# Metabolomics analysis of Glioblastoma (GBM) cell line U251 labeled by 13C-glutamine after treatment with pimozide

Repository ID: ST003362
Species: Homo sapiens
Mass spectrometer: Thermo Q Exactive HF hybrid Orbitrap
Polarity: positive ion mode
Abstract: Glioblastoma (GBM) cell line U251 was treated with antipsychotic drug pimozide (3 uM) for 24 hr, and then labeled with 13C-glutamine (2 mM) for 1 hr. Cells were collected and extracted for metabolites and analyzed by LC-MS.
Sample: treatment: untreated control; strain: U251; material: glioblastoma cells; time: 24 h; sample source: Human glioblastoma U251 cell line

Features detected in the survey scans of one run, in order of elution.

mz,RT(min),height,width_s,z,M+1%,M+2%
434.237,6.43,2.7e5,1,-,-,-
115.717,6.43,2.2e5,2,-,-,-
138.052,6.43,1.1e6,3,-,-,-
241.167,6.43,4.5e5,3,-,-,-
154.026,6.43,9.6e5,3,-,-,-
194.048,6.43,8.9e5,4,-,-,-
118.077,6.43,8.0e5,3,-,-,-
71.068,6.43,7.7e5,3,-,-,-
174.123,6.43,7.0e5,3,-,-,-
122.085,6.43,5.3e5,3,-,-,-
146.165,6.43,3.7e5,4,-,-,-
159.043,6.43,3.0e5,3,-,-,-
179.140,6.43,2.9e5,1,-,-,-
199.064,6.43,2.5e5,2,-,-,-
118.075,6.44,1.1e6,3,-,-,-
120.102,6.44,1.1e6,6,-,-,-
164.128,6.44,3.7e5,1,-,-,-
344.227,6.44,2.3e5,1,-,-,-
234.144,6.44,2.2e5,2,-,-,-
376.196,6.45,4.8e5,3,-,-,-
98.060,6.45,1.8e5,3,-,-,-
156.102,6.45,1.8e5,3,-,-,-
388.253,6.45,1.7e5,1,-,-,-
364.195,6.45,4.0e5,4,-,-,-
336.201,6.45,2.5e5,3,-,-,-
278.159,6.45,2.0e5,3,-,-,-
203.223,6.45,2.3e5,2,-,-,-
229.154,6.45,2.2e5,2,-,-,-
340.195,6.45,2.1e5,3,-,-,-
290.159,6.45,1.7e5,3,-,-,-
95.085,6.45,1.6e5,1,-,-,-
439.263,6.45,1.6e5,2,-,-,-
410.237,6.45,1.6e5,1,-,-,-
97.065,6.45,3.7e5,3,-,-,-
282.278,6.45,2.9e5,3,-,-,-
280.263,6.45,1.8e5,3,-,-,-
141.091,6.45,1.7e5,5,-,-,-
335.144,6.46,2.1e5,2,-,-,-
221.092,6.46,1.5e5,3,-,-,-
188.103,6.46,1.6e5,2,-,-,-
